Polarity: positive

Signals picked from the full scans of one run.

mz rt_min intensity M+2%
548.478 17.35 4.7e1 -
129.992 17.35 4.4e1 -
496.455 17.35 2.7e1 -
549.494 17.35 2.0e1 -
521.454 17.35 2.0e1 -
544.440 17.35 2.0e1 -
726.620 17.35 1.7e1 -
562.497 17.36 6.5e1 -
158.965 17.36 5.4e1 -
607.555 17.36 4.7e1 -
865.550 17.36 3.9e1 -
567.534 17.36 3.6e1 -
455.291 17.36 3.5e1 -
600.513 17.36 3.4e1 -
565.514 17.36 3.3e1 -
626.549 17.36 2.8e1 -
498.866 17.36 2.8e1 -
609.576 17.37 4.3e1 -
546.473 17.37 3.2e1 -
663.614 17.37 3.2e1 -
103.961 17.37 1.5e1 -
731.684 17.37 1.3e1 -
652.621 17.38 4.7e1 -
588.507 17.38 4.5e1 -
619.556 17.38 4.3e1 -
551.495 17.38 3.2e1 -
182.194 17.38 2.8e1 -
686.622 17.38 2.5e1 -
326.863 17.38 2.2e1 -
537.877 17.38 2.1e1 -
259.138 17.38 1.7e1 -
301.145 17.38 1.4e1 -
536.480 17.39 5.6e1 -
430.898 17.39 4.4e1 -
534.468 17.39 3.9e1 -
401.919 17.39 2.7e1 -
533.437 17.39 2.3e1 -
564.512 17.39 7.4e1 -
630.557 17.39 5.6e1 -
621.580 17.39 3.9e1 -
304.968 17.39 2.7e1 -
506.426 17.39 2.7e1 -
512.499 17.39 2.2e1 -
545.463 17.39 1.7e1 -
697.599 17.39 1.5e1 -
576.509 17.40 7.0e1 -
564.509 17.40 6.6e1 -
623.591 17.40 4.3e1 -
651.624 17.40 2.8e1 -
509.448 17.40 1.8e1 -
543.424 17.40 1.6e1 -
610.578 17.41 6.4e1 -
648.592 17.41 6.2e1 -
538.503 17.41 5.8e1 -
612.510 17.41 3.0e1 -
577.523 17.41 2.8e1 -
575.500 17.41 2.6e1 -
498.478 17.41 2.4e1 -
583.561 17.41 2.3e1 -
505.413 17.41 1.8e1 -
548.486 17.42 4.8e1 -
959.483 17.42 4.1e1 -
633.576 17.42 3.8e1 -
675.615 17.42 3.2e1 -
687.601 17.42 1.7e1 -
833.412 17.43 6.7e1 -
1221.638 17.43 5.5e1 -
766.448 17.43 5.5e1 -
510.470 17.43 4.2e1 -
839.391 17.43 4.1e1 -
549.475 17.43 3.6e1 -
859.529 17.43 3.4e1 -
525.480 17.43 2.1e1 -
806.511 17.44 6.5e1 -
582.558 17.44 6.1e1 -
1001.396 17.44 4.5e1 -
593.543 17.44 4.5e1 -
718.674 17.44 2.5e1 -
639.599 17.44 2.1e1 -
522.469 17.45 3.8e1 -
642.540 17.45 3.1e1 -
498.471 17.45 2.8e1 -
542.525 17.45 2.6e1 -
863.557 17.45 1.7e1 -
646.575 17.45 6.5e1 -
690.638 17.45 4.4e1 -
524.483 17.45 4.4e1 -
672.600 17.45 3.8e1 -
702.630 17.45 3.2e1 -
421.302 17.45 3.2e1 -
961.502 17.45 3.0e1 -
492.420 17.45 1.9e1 -
555.416 17.45 1.7e1 -
650.607 17.46 6.2e1 -
576.503 17.46 5.7e1 -
583.552 17.46 3.2e1 -
570.567 17.46 2.4e1 -
473.204 17.46 2.0e1 -
634.583 17.47 6.9e1 -
604.537 17.47 6.8e1 -
540.513 17.47 5.3e1 -
623.581 17.47 5.2e1 -
652.621 17.47 4.5e1 -
526.491 17.47 4.1e1 -
215.126 17.47 3.5e1 -
666.621 17.47 3.3e1 -
728.652 17.47 2.5e1 -
494.430 17.47 2.3e1 -
716.653 17.47 2.3e1 -
527.509 17.47 2.1e1 -
660.599 17.48 6.4e1 -
413.255 17.48 5.3e1 -
538.496 17.48 5.3e1 -
621.571 17.48 4.4e1 -
574.503 17.48 4.4e1 -
637.588 17.48 4.1e1 -
362.909 17.48 3.7e1 -
508.450 17.48 3.4e1 -
691.639 17.48 2.3e1 -
659.570 17.48 2.1e1 -
399.291 17.48 2.0e1 -
544.451 17.48 1.9e1 -
609.563 17.49 4.9e1 -
595.560 17.49 3.5e1 -
603.516 17.49 3.0e1 -
689.639 17.49 2.4e1 -
962.527 17.49 1.6e1 -
636.598 17.50 7.7e1 -
630.546 17.50 4.6e1 -
692.644 17.50 3.6e1 -
687.624 17.50 2.3e1 -
612.503 17.50 1.8e1 -
618.559 17.50 7.0e1 -
610.584 17.50 7.0e1 -
568.545 17.50 6.2e1 -
660.589 17.50 4.6e1 -
684.611 17.50 2.8e1 -
689.600 17.50 2.1e1 -
555.525 17.50 2.0e1 -
720.657 17.50 1.7e1 -
648.601 17.51 7.1e1 -
632.567 17.51 6.6e1 -
590.524 17.51 6.4e1 -
536.482 17.51 5.5e1 -
593.536 17.51 4.8e1 -
688.622 17.51 4.1e1 -
663.626 17.51 3.1e1 -
520.451 17.51 2.7e1 -
617.538 17.51 2.6e1 -
519.446 17.51 1.7e1 -
430.890 17.52 5.0e1 -
579.527 17.52 4.1e1 -
229.137 17.52 3.6e1 -
535.459 17.52 2.3e1 -
480.427 17.52 1.7e1 -
490.403 17.52 1.3e1 -
664.623 17.53 5.1e1 -
658.577 17.53 4.8e1 -
338.331 17.53 4.3e1 -
560.490 17.53 3.8e1 -
680.656 17.53 2.7e1 -
651.450 17.53 1.7e1 -
540.519 17.54 4.7e1 -
522.469 17.54 4.4e1 -
548.480 17.54 4.1e1 -
129.991 17.54 4.0e1 -
494.441 17.54 2.4e1 -
102.097 17.54 1.8e1 -
552.513 17.55 6.1e1 -
581.535 17.55 3.9e1 -
526.500 17.55 3.8e1 -
656.566 17.55 3.2e1 -
523.465 17.55 2.1e1 -
498.468 17.55 2.0e1 -
197.971 17.55 1.5e1 -
149.933 17.55 1.3e1 -
554.527 17.56 5.7e1 -
638.613 17.56 4.9e1 -
714.633 17.56 2.3e1 -
484.455 17.56 2.0e1 -
236.970 17.56 1.7e1 -
486.472 17.56 1.6e1 -
596.569 17.56 6.3e1 -
588.509 17.56 4.3e1 -
511.477 17.56 1.7e1 -
559.445 17.56 1.4e1 -
182.187 17.57 4.1e1 -
674.616 17.57 3.8e1 -
688.612 17.57 3.6e1 -
534.476 17.57 3.5e1 -
734.708 17.57 2.9e1 -
557.430 17.57 2.2e1 -
519.427 17.57 2.0e1 -
510.468 17.58 2.9e1 -
443.296 17.58 2.5e1 -
611.605 17.58 2.0e1 -
515.323 17.58 1.8e1 -
544.440 17.58 1.6e1 -
622.384 17.59 4.7e1 -
650.596 17.59 4.6e1 -
